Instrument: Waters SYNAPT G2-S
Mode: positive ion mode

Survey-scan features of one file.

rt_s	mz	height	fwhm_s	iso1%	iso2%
8	381.2749	1.1e3	7	-	-
8	355.2184	8.6e2	4	-	-
9	451.2692	1.4e3	7	-	-
9	437.2345	8.4e2	8	-	-
9	245.1504	8.1e2	9	-	-
9	397.2917	7.6e2	5	-	-
10	524.4703	9.1e2	10	-	-
13	114.9660	1.2e3	8	-	-
13	165.1132	7.4e2	7	-	-
14	147.1170	8.8e2	9	-	-
14	284.3297	8.0e2	7	-	-
15	614.0526	1.1e3	8	-	-
15	328.0792	1.0e3	7	-	-
15	157.0452	7.6e2	8	-	-
16	705.5783	2.7e3	6	47	-
16	221.1529	7.5e2	7	-	-
16	148.0866	6.5e2	7	-	-
19	421.0327	2.0e4	5	56	-
19	219.0478	2.9e3	7	-	-
20	307.0949	6.0e3	7	-	-
20	405.0030	5.9e3	11	-	-
20	592.1238	3.6e3	10	-	-
20	443.8269	2.6e3	9	-	-
20	443.1670	2.6e3	7	109	-
20	170.9267	2.4e3	9	-	-
20	443.7260	1.8e3	9	-	-
20	443.2259	1.7e3	14	-	-
20	427.1148	1.7e3	6	-	-
22	458.9543	4.9e4	11	18	9
22	421.8472	3.0e4	7	19	-
22	421.7467	2.0e4	6	30	-
22	488.9728	1.9e4	7	33	19
22	230.8890	7.0e3	7	-	-
22	572.9374	6.6e3	7	-	-
22	415.2086	6.4e3	9	31	-
22	288.2878	4.8e3	7	-	-
22	362.0955	4.4e3	8	-	-
22	443.2078	4.1e3	9	-	-
22	443.4733	4.0e3	10	-	-
22	443.2728	4.0e3	7	44	-
22	588.9096	3.8e3	5	-	-
22	901.9039	3.8e3	7	-	-
22	171.0412	3.8e3	8	-	-
22	422.7294	3.2e3	7	-	-
22	944.9117	3.1e3	6	-	-
22	200.9727	3.1e3	8	-	-
22	443.3105	3.0e3	6	69	-
22	212.9533	2.9e3	9	-	-
22	443.2892	2.8e3	8	62	-
22	156.8895	2.7e3	5	-	-
22	198.9751	2.7e3	7	-	-
22	275.0783	2.4e3	6	-	-
22	443.7886	2.3e3	9	-	-
22	316.3193	2.1e3	7	-	-
22	443.3541	2.1e3	8	-	-
22	130.0415	2.0e3	6	-	-
22	186.8996	1.8e3	9	-	-
22	849.0050	1.5e3	8	-	-
23	421.0001	1.8e7	8	29	2
23	442.9809	3.2e6	9	15	1
23	380.9869	9.7e5	7	15	2
23	278.9463	2.9e5	7	9	-
23	373.0134	2.6e5	7	16	99
23	298.9523	2.1e5	7	10	-
23	421.2870	1.5e5	7	7	-
23	106.0287	1.4e5	8	7	-
23	276.9506	1.0e5	7	9	-
23	258.9402	9.4e4	7	9	-
23	256.9446	7.1e4	8	10	-
23	421.8214	6.9e4	5	-	-
23	151.0351	5.9e4	7	-	-
23	421.9087	5.9e4	10	8	-
23	421.4814	4.7e4	7	15	-
23	295.1037	4.7e4	8	18	-
23	504.9507	4.0e4	7	18	-
23	402.9885	3.4e4	8	19	-
23	152.0424	3.1e4	8	13	-
23	400.9930	2.9e4	8	20	-
23	275.9667	2.8e4	7	9	-
23	421.7120	2.8e4	8	10	-
23	421.5686	2.8e4	7	-	-
23	421.6533	2.4e4	7	39	-
23	394.9949	2.4e4	10	20	102
23	421.6336	2.3e4	10	105	-
23	422.0352	2.2e4	8	23	-
23	255.0916	2.0e4	8	18	-
23	421.6838	2.0e4	8	33	-
23	421.5991	1.8e4	10	61	-
23	437.1904	1.8e4	8	27	-
23	924.9415	1.8e4	6	37	-
23	657.9536	1.7e4	7	54	-
23	421.5143	1.7e4	9	29	-
23	520.9227	1.7e4	7	25	-
23	940.9137	1.5e4	7	36	49
23	453.1646	1.3e4	8	29	-
23	172.0489	1.2e4	8	-	-
23	276.0855	1.2e4	8	28	-
23	296.9568	1.1e4	8	-	-
23	228.9500	1.0e4	8	-	-
23	78.0337	9.2e3	8	-	-
23	333.0015	9.1e3	7	-	-
23	334.9994	8.7e3	7	18	-
23	150.0711	8.2e3	8	-	-
23	124.0391	8.1e3	8	-	-
23	896.9098	7.7e3	8	46	44
23	422.8376	6.8e3	6	-	-
23	422.2629	6.7e3	8	88	-
23	862.9717	6.3e3	7	-	-
23	422.3711	6.0e3	7	-	-
23	293.0883	5.8e3	8	-	-
23	894.9081	5.8e3	7	36	-
23	281.0888	5.8e3	9	-	-
23	173.0628	5.4e3	8	-	-
23	422.8121	5.3e3	9	-	-
23	451.4551	5.3e3	6	-	-
23	422.3138	5.2e3	7	-	-
23	422.5917	5.0e3	8	59	-
23	439.9727	4.8e3	4	-	-
23	244.2630	4.6e3	7	-	-
23	634.9047	4.5e3	6	-	-
23	317.0851	4.5e3	10	-	-
23	353.0122	4.3e3	7	-	-
23	230.9615	4.2e3	8	-	-
23	263.0805	4.1e3	7	-	-
23	422.9503	4.1e3	8	-	-
23	132.0369	4.1e3	8	-	-
23	299.2928	4.0e3	6	-	-
23	422.3389	4.0e3	8	-	-
23	443.4841	3.7e3	9	-	-
23	119.0858	3.7e3	10	-	-
23	422.3891	3.6e3	8	-	-
23	210.9550	3.5e3	8	-	-
23	274.0898	3.5e3	8	-	-
23	908.9637	3.4e3	7	-	-
23	436.9931	3.4e3	9	-	-
23	232.9587	3.4e3	7	-	-
23	339.1958	3.3e3	8	-	-
23	380.2226	3.3e3	8	-	-
23	133.0446	3.2e3	9	-	-
23	304.2985	3.1e3	9	-	-
23	303.3024	3.1e3	10	-	-
23	348.2723	2.9e3	10	-	-
23	443.3622	2.8e3	8	69	-
23	443.4163	2.7e3	6	-	-
23	422.8963	2.7e3	10	-	-
23	352.1912	2.6e3	5	-	-
23	102.0463	2.5e3	6	-	-
23	254.0837	2.5e3	6	-	-
23	311.0978	2.5e3	6	-	-
23	443.5941	2.4e3	8	127	-
23	420.4879	2.4e3	6	-	-
23	96.0442	2.3e3	6	-	-
23	443.4484	2.3e3	10	-	-
23	272.2935	2.3e3	7	-	-
23	381.2265	2.3e3	9	-	-
23	177.0888	1.9e3	15	-	-
23	371.1325	1.9e3	8	-	-
23	345.0016	1.8e3	6	-	-
23	131.0291	1.7e3	5	-	-
23	523.9470	1.6e3	5	-	-
23	196.0011	1.6e3	10	-	-
24	338.3399	7.3e4	10	25	4
24	421.9043	5.6e4	8	8	-
24	421.5423	2.8e4	6	97	-
24	421.7932	2.6e4	10	44	-
24	930.8855	2.5e4	7	36	42
24	421.3984	2.5e4	9	-	-
24	649.9674	1.9e4	4	49	-
24	482.9199	9.4e3	10	26	57
24	321.3134	9.3e3	10	23	-
24	323.2237	8.0e3	9	32	-
24	420.0056	7.1e3	8	44	-
24	97.9688	7.0e3	13	-	-
24	422.4967	6.3e3	7	-	-
24	188.6474	5.5e3	9	30	-
24	420.7929	4.2e3	7	-	-
24	360.3216	4.1e3	13	-	-
24	443.2454	4.1e3	6	49	-
24	422.4158	4.0e3	9	-	-
24	422.4449	4.0e3	10	112	-
24	271.2620	3.9e3	5	-	-
24	418.9839	3.9e3	8	-	-
24	422.7990	3.8e3	8	-	-
24	422.1159	3.7e3	7	117	-
24	510.8936	3.5e3	7	-	-
24	443.3286	3.1e3	9	87	-
24	423.0993	3.0e3	8	-	-
24	426.0045	2.9e3	7	-	-
24	290.9662	2.9e3	4	-	-
24	406.9837	2.8e3	7	-	-
24	255.9606	2.7e3	7	-	-
24	618.9323	2.5e3	7	-	-
24	420.7165	2.4e3	6	-	-
24	311.1645	2.3e3	15	-	-
24	336.3238	2.3e3	10	-	-
24	420.5242	2.3e3	6	-	-
24	443.5551	2.2e3	8	-	-
24	937.8784	2.2e3	9	-	-
24	538.9274	2.1e3	11	-	-
24	424.1809	1.8e3	9	-	-
